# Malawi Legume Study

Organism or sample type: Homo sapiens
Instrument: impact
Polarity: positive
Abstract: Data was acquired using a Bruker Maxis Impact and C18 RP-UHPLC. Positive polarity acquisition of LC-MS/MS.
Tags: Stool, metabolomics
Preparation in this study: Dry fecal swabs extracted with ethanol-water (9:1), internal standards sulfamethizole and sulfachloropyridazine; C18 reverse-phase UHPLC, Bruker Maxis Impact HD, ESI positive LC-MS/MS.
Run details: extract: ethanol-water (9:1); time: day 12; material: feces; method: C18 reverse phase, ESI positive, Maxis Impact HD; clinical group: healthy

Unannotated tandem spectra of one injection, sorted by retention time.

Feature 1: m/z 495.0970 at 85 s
165.0236 8
198.9827 6
209.0106 8
237.9365 6
245.0332 58
246.0044 6
246.0366 11
267.0181 5
304.9486 5
325.2032 5
358.9697 6
361.0597 100
361.2033 6
361.2395 5
362.0692 11
381.9778 8
383.0453 5
446.4706 6

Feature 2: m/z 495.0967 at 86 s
125.1430 13
167.0016 12
197.0100 12
201.0423 17
221.9845 9
227.0275 17
238.9874 10
245.0338 63
246.0346 13
263.0457 9
340.9472 9
343.0397 12
361.0600 100
362.0657 26
367.9888 10
380.0762 11
418.0077 9
437.1618 11

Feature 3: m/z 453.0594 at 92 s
90.9735 10
140.0703 15
146.0851 12
200.0000 10
202.0196 12
208.0628 13
236.0255 14
238.0390 18
256.0422 13
264.0177 21
267.0486 11
272.1111 9
282.0270 89
300.0377 28
327.0640 10
358.7548 9
451.2888 9
453.0640 100

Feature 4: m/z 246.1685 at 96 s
85.0274 28
120.0753 12
148.0404 13
162.0551 93
162.9928 11
180.9299 9
185.0335 9
187.0960 35
190.0366 10
197.9303 9
202.0183 21
210.0424 15
227.9472 11
228.0559 11
236.0414 100
237.0511 10
237.0911 9
246.1708 31

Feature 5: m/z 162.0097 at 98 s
98.9503 23
115.9797 37
117.0558 32
138.0461 38
144.0448 100

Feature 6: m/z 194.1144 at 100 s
81.0464 18
82.9339 17
135.0445 100
154.9388 15
171.0092 20
179.9967 18

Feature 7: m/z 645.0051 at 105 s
318.9940 46
355.2145 100
414.1988 78
438.8591 39
452.4486 78
478.8076 43
495.4514 48
508.5676 41
529.5130 57
533.1231 39
540.0037 39
558.5941 35
577.7216 39
602.8832 39
603.4620 41
603.7783 74
616.1999 41
633.7632 61

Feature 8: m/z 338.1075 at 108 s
99.9857 53
112.9906 49
146.0535 42
167.0324 51
225.0193 42
226.9595 51
229.9171 64
258.9308 44
260.9591 51
275.1473 58
279.0387 100
293.7536 53
315.9781 47
320.0879 82
321.1465 44
323.8863 53
328.8581 58
333.2231 47

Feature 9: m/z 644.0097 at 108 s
161.0027 14
197.1371 7
294.9685 7
318.9794 8
371.4094 6
374.3745 7
376.9476 8
408.8877 11
426.4195 8
434.0093 7
443.4446 7
446.4986 7
486.9555 6
504.0114 6
548.9039 8
574.9131 6
575.9930 7
644.0143 100

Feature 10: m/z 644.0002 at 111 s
252.8477 7
315.9158 8
377.0979 10
397.3591 10
428.7283 7
462.8895 14
508.1228 8
509.8825 7
516.2780 9
523.9576 11
538.0127 8
543.4355 10
544.0167 9
550.0005 7
616.8790 8
641.0070 11
642.3232 12
644.0081 100

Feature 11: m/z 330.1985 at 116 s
86.0953 83
98.0597 22
110.0694 24
126.0528 29
156.0771 96
169.1320 12
183.1485 100
184.1498 17
195.1081 10
211.1426 56
225.1281 20
255.1490 9
274.1078 13
274.1563 77
294.1817 30
312.1970 15
313.1929 14
330.1985 91

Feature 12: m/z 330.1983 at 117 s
86.0952 53
87.1004 11
98.0559 12
110.0703 18
116.0751 10
126.0353 6
126.0543 17
156.0763 100
169.1324 7
183.1496 59
195.1124 11
209.0808 6
211.1440 63
225.1270 10
255.1434 11
274.1588 57
312.1938 12
330.1949 55

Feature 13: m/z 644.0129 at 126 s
130.1035 9
150.0565 11
365.3768 12
376.9433 12
382.0558 9
420.9909 13
423.1980 11
437.6570 11
450.4449 9
469.9076 9
486.0416 11
510.3174 13
559.9224 11
583.0385 12
604.0287 15
622.0527 10
641.0010 13
644.0115 100

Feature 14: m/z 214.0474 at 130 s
84.9598 8
86.0963 8
102.9656 5
108.0794 7
143.9978 13
149.9453 8
162.0113 7
194.9473 5
197.0034 5
197.9957 5
214.0465 100

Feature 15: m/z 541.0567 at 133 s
92.0491 5
108.0449 3
156.0118 45
186.0804 3
197.0850 3
213.1236 3
271.0332 100
272.0348 28
272.9994 3
273.0352 7
373.9728 5
385.0846 3
426.3716 4
426.9810 4
428.6918 3
435.1675 3
448.9846 3
515.9697 4

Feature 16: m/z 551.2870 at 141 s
100.0885 13
102.1090 15
167.1220 10
183.1494 10
213.1191 11
268.0652 11
358.0351 12
364.1328 10
366.1290 13
388.2119 11
407.0300 10
461.6578 16
494.0191 13
500.1151 11
501.7598 12
530.5784 12
533.2781 17
551.2864 100

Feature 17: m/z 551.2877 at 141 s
100.0748 10
120.0881 7
129.1368 7
146.0409 7
171.1553 15
190.0936 7
209.0939 8
221.0639 8
267.0673 11
268.0724 12
313.0321 7
367.2168 7
381.0028 7
433.0103 7
501.4401 7
508.0239 7
508.1919 10
551.2874 100

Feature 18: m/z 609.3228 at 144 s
118.0851 17
127.0877 12
155.0830 26
199.1064 18
229.1550 13
304.0900 12
337.1056 13
355.0802 11
375.9367 10
381.1755 13
476.7632 11
495.0617 11
497.7119 11
498.9152 11
540.0134 11
597.0911 10
606.0544 15
609.3249 100

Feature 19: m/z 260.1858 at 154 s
84.9597 8
85.0259 43
120.0800 9
144.1043 17
153.9785 8
191.9698 11
195.0559 10
200.8906 7
201.1144 26
202.1250 9
212.9858 8
219.0245 9
220.0309 8
229.0202 10
235.9592 11
241.0147 7
247.9808 10
260.1892 100

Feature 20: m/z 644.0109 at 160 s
120.0789 12
166.0885 8
261.0244 7
267.9949 8
282.0266 9
298.0402 11
311.0394 7
329.1520 22
431.0986 8
437.0427 10
478.8676 8
498.9505 7
501.2226 7
507.1511 8
536.1397 8
548.8082 10
641.7822 8
644.0108 100

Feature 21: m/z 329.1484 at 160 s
120.0822 17
121.1033 10
123.0286 8
133.0619 11
156.9467 10
162.0579 15
162.1287 8
169.0159 10
193.0232 8
212.0293 8
229.0341 16
261.0692 11
265.0941 9
280.9777 8
281.0033 8
302.8311 12
314.1289 8
329.1443 100

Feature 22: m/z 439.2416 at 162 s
119.0481 36
120.0554 8
147.0433 100
148.0476 18
201.0533 8
204.0605 6
204.1012 85
205.0940 7
221.1274 14
222.1380 7
275.1426 9
275.1769 27
292.2013 90
293.2074 23
323.0954 6
400.9461 6
433.7947 7
439.2424 42

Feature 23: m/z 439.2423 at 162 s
119.0501 11
146.1669 7
147.0437 91
148.0521 14
155.1217 6
203.1174 11
204.1010 95
205.1036 11
265.0844 6
274.1822 6
275.1711 15
292.1997 100
293.2046 25
318.1797 7
323.0948 10
421.2168 8
422.1618 7
439.2414 71

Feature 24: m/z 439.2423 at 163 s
119.0472 8
147.0440 78
201.0569 22
203.1184 8
204.1013 77
205.1074 8
221.1274 19
256.0649 8
275.1777 33
280.0730 8
292.2009 100
293.2074 18
298.1176 8
323.0894 20
324.1019 7
421.2050 7
422.1574 10
439.2474 55

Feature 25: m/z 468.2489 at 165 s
117.0324 12
147.0443 17
177.0543 43
204.1136 12
213.1252 19
264.9908 13
292.2039 40
306.8776 12
310.1759 33
311.1716 21
322.2138 11
327.2331 12
339.1640 35
403.0898 11
411.3295 10
428.8550 16
432.9913 10
468.2436 100

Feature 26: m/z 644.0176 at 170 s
170.0804 11
207.0981 10
233.0887 9
298.9002 11
316.0280 10
372.1986 9
392.1732 9
393.6590 8
476.6764 10
500.1100 10
544.4854 9
577.6841 12
579.2438 10
595.1403 8
601.6877 9
617.2518 10
641.0042 16
644.0121 100

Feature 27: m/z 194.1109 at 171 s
97.9935 21
107.0493 20
135.0213 17
135.0438 100
152.9512 19
160.9931 25
170.9418 18
190.9913 13

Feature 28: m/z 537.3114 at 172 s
109.0957 9
125.9495 8
147.0438 36
148.0536 13
171.1462 25
204.1042 21
209.0829 7
353.3049 10
362.6631 8
391.2650 25
429.3750 8
445.8166 12
449.7264 10
471.1114 9
489.0751 11
514.9312 14
527.2037 8
537.3057 100

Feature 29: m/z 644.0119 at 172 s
156.0768 9
165.0254 11
171.9055 14
181.0873 10
267.8751 11
317.9130 11
340.7405 12
341.0902 18
409.9949 10
415.1348 9
430.7282 10
454.1844 13
528.0182 11
529.8940 10
567.6121 14
580.7445 10
641.3846 12
644.0090 100

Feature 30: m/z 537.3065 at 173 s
126.0621 7
129.1046 7
147.0449 46
171.1481 46
204.1000 16
234.1223 8
263.1401 7
269.8098 8
275.1732 18
314.0556 7
380.9091 7
391.2695 29
415.4876 9
435.9364 7
463.9274 8
469.5491 7
474.5608 7
537.3140 100
